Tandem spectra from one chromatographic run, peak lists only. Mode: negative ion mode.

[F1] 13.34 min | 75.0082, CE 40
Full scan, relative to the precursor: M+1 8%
         m/z        I [%]
-------------------------
      75.008          100

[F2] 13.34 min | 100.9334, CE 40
         m/z        I [%]
-------------------------
      83.930            1
      92.084            1
     100.933          100

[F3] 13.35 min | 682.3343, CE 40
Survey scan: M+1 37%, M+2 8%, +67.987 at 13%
         m/z        I [%]
-------------------------
      59.014            6
      84.876            6
      89.926            6
     112.986          100
     122.895            6
     351.011            7

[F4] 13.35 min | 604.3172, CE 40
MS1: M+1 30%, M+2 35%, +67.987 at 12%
         m/z        I [%]
-------------------------
      78.958          100
     164.799           13
     232.796           14
     329.249           80
     505.478           14
     554.323           67

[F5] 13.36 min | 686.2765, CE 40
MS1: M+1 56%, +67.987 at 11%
         m/z        I [%]
-------------------------
     102.949            5
     116.929          100

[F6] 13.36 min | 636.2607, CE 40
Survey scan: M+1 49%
         m/z        I [%]
-------------------------
      92.084            7
     116.929          100

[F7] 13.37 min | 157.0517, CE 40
         m/z        I [%]
-------------------------
      57.975           15
      89.024           75
      92.083          100
     157.053           19

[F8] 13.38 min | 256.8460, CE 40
         m/z        I [%]
-------------------------
      99.926            7
     116.929          100
     128.920            5

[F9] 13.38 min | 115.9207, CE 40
         m/z        I [%]
-------------------------
      97.931            8
      99.926          100
     115.921            5

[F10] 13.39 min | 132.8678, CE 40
         m/z        I [%]
-------------------------
      53.993            1
      97.932            1
     132.868          100

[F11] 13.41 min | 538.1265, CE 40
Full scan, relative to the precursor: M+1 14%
         m/z        I [%]
-------------------------
      55.024           12
      56.918           14
      92.081           62
      92.087           42
      99.925          100
     118.924           19
     191.990           16
     223.242           14
     284.210           14
     286.267           15
     296.288           15
     388.815           14
     474.133           16

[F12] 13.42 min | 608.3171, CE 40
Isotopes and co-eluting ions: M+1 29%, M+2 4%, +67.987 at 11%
         m/z        I [%]
-------------------------
      92.080           15
      92.087           42
     112.986          100
     125.984            7
     147.107            6
     377.944            7

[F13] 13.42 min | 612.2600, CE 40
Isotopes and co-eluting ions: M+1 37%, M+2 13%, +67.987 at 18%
         m/z        I [%]
-------------------------
      99.926            6
     116.929          100

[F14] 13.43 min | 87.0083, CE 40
         m/z        I [%]
-------------------------
      61.077            9
      65.985            9
      82.089           10
      87.008          100

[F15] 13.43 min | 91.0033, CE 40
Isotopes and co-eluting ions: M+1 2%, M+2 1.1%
         m/z        I [%]
-------------------------
      65.014          100
      66.046           99
      80.809           79

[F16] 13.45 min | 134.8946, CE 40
         m/z        I [%]
-------------------------
      99.926            8
     134.895          100

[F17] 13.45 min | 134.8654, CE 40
         m/z        I [%]
-------------------------
      99.926           17
     134.866          100

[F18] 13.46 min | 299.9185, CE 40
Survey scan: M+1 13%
         m/z        I [%]
-------------------------
      62.327           79
      67.727           77
      91.868           84
      99.492           81
     116.099           89
     131.287           93
     132.224           78
     186.548           89
     246.896          100

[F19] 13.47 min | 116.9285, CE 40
         m/z        I [%]
-------------------------
      99.926           33
     116.929          100

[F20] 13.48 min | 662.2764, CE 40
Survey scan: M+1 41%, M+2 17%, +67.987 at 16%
         m/z        I [%]
-------------------------
      99.926            4
     116.929          100

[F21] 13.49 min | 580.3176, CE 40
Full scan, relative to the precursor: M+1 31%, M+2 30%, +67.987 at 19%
         m/z        I [%]
-------------------------
      69.023            7
      78.959           53
      92.084           99
     184.062            8
     202.985            8
     224.069           10
     305.250          100
     441.321            9
     454.358           10
     530.324           28

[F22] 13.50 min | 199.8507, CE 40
         m/z        I [%]
-------------------------
      88.957            8
      92.085           16
      99.926           79
     199.852          100

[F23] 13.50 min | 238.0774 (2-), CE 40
         m/z        I [%]
-------------------------
      62.888           12
      64.048           12
      66.502           13
      92.084           19
      96.960          100
     116.929           14
     117.272           13
     130.890           12
     163.550           11
     192.781           14
     290.092           15
     332.408           14

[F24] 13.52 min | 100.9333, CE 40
         m/z        I [%]
-------------------------
      83.930            1
     100.933          100

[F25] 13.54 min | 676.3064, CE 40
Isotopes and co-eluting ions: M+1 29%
         m/z        I [%]
-------------------------
      55.000            7
      92.081           27
      92.087           27
     112.986          100
     117.155            6
     146.051            7
     250.115            7
     322.171            6
     640.096            6

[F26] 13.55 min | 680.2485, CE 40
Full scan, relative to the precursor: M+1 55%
         m/z        I [%]
-------------------------
     116.929          100

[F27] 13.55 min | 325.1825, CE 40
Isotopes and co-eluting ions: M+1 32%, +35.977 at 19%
         m/z        I [%]
-------------------------
      51.070            8
      92.084           73
     170.944           10
     183.013           82
     325.185          100

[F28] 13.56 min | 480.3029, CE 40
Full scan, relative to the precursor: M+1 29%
         m/z        I [%]
-------------------------
      78.959           30
     224.069            7
     255.233          100

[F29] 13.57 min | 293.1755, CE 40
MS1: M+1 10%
         m/z        I [%]
-------------------------
      92.082           19
      92.086           27
      96.960           59
     136.090           30
     173.152           18
     192.116           16
     193.160          100
     216.222           15
     221.155           97
     293.179           60

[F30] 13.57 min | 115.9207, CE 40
         m/z        I [%]
-------------------------
      97.931            9
      99.926          100

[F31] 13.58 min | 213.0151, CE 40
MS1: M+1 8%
         m/z        I [%]
-------------------------
      52.898           14
      92.083           81
     100.933           15
     118.924           80
     148.864           11
     197.992          100
     213.015           24

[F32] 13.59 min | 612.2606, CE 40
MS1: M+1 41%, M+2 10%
         m/z        I [%]
-------------------------
      99.926            7
     116.929          100

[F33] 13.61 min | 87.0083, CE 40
         m/z        I [%]
-------------------------
      54.924            8
      61.637            8
      71.367            8
      73.014            8
      87.008          100

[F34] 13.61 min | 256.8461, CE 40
         m/z        I [%]
-------------------------
      92.084           24
      99.926           12
     116.929          100

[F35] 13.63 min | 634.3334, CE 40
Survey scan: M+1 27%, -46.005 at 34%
         m/z        I [%]
-------------------------
      92.087           28
     112.986          100
     162.980           15
     188.153           15
     201.225           14
     273.097           16
     316.965           13
     489.420           16

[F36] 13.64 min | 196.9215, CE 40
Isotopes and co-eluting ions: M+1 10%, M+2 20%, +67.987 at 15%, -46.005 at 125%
         m/z        I [%]
-------------------------
      68.995           21
      78.959           19
      92.085          100
      94.926           80
      95.061           13
     107.000           14
     116.929           16
     124.982           15
     134.933           21
     135.010           22
     178.891           16

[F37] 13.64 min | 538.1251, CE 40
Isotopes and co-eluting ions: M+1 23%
         m/z        I [%]
-------------------------
      92.084          100
      99.926           71
     102.929           23
     118.925           25
     121.928           13
     154.034           13
     336.392           15

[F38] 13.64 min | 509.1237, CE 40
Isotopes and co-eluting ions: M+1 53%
         m/z        I [%]
-------------------------
      99.926          100
     177.903           34
     177.939           30
     198.855           23
     236.823           26
     333.707           25
     335.925           23
     358.876           25
     455.421           24
     509.124           40

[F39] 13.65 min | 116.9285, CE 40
         m/z        I [%]
-------------------------
      99.926           34
     116.929          100

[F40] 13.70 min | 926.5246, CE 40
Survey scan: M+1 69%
         m/z        I [%]
-------------------------
      99.926            8
     116.929          100
     453.360            5
     649.617            4
     798.471            5

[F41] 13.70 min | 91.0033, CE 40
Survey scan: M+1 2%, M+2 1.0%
         m/z        I [%]
-------------------------
      61.417           74
      66.986          100
      85.158           87

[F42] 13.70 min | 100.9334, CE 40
         m/z        I [%]
-------------------------
      83.930            1
     100.933          100

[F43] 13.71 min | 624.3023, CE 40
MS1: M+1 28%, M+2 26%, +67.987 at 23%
         m/z        I [%]
-------------------------
      65.947           14
      89.971           14
     102.957          100
     147.931           14
     244.287           14
     350.673           15
     386.151           16
     501.528           18

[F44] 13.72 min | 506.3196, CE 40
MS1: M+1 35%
         m/z        I [%]
-------------------------
      78.959           39
      87.888            4
      92.084           42
     216.044            5
     281.250          100
     506.324           10

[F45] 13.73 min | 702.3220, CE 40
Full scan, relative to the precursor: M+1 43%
         m/z        I [%]
-------------------------
     112.986          100
     202.260            5
     353.749            5
     421.206            5
     447.335            5
     456.826            5
     492.163            5
     530.764            6
     571.944            5
     639.567            6

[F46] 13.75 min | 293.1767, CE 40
         m/z        I [%]
-------------------------
      92.082           20
      96.960          100
     136.090           74
     192.115           29
     193.160           57
     220.148           19
     221.155           26
     236.108           19
     257.086           16
     259.246           16
     293.177           77

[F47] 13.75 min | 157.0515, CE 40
         m/z        I [%]
-------------------------
      89.024           28
      92.084          100
     100.110           11
     157.053           17

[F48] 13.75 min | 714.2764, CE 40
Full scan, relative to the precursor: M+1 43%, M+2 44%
         m/z        I [%]
-------------------------
      78.959           17
      89.925            5
      90.933          100
      92.084            4
     102.933           39
     130.940           22
     146.924           54
     192.928            8
     411.078            4

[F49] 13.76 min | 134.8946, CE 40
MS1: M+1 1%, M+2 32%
         m/z        I [%]
-------------------------
      92.083            1
      99.926            8
     134.895          100

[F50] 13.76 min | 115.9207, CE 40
         m/z        I [%]
-------------------------
      97.931            9
      99.926          100

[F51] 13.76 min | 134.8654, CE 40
         m/z        I [%]
-------------------------
      92.084            1
      99.926           14
     134.866          100

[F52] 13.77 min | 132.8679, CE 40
         m/z        I [%]
-------------------------
     115.921            1
     132.868          100

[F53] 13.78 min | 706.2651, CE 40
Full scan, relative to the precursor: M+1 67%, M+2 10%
         m/z        I [%]
-------------------------
     116.929          100

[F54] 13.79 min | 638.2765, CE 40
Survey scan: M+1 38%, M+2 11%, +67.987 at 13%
         m/z        I [%]
-------------------------
      99.926            6
     116.929          100

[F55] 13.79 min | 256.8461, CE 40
         m/z        I [%]
-------------------------
      92.084           18
      99.926            5
     116.929          100

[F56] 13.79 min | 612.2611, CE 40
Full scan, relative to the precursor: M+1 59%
         m/z        I [%]
-------------------------
      79.872            5
      99.926            7
     116.929          100
     390.985            5

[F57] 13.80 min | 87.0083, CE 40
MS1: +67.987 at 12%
         m/z        I [%]
-------------------------
      67.718           10
      87.008          100

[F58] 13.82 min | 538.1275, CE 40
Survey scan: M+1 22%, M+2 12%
         m/z        I [%]
-------------------------
      99.925          100
     106.874           14
     118.924           18
     138.177           13
     231.254           16

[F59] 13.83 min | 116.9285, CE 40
         m/z        I [%]
-------------------------
      99.926           35
     116.929          100

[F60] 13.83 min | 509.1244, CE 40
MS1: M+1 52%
         m/z        I [%]
-------------------------
      67.977           15
      99.926          100
     177.903           17
     177.940           21
     441.472           17
     509.123           54

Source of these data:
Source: Canis lupus familiaris
Acquired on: Thermo Q Exactive Orbitrap
Study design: Serum metabolomes of diabetic dogs were compared with breed-matched healthy control dogs to test whether they resemble human type 1 diabetes. Untargeted LC-MS was run in positive and negative ion modes.
Material: serum
Sample: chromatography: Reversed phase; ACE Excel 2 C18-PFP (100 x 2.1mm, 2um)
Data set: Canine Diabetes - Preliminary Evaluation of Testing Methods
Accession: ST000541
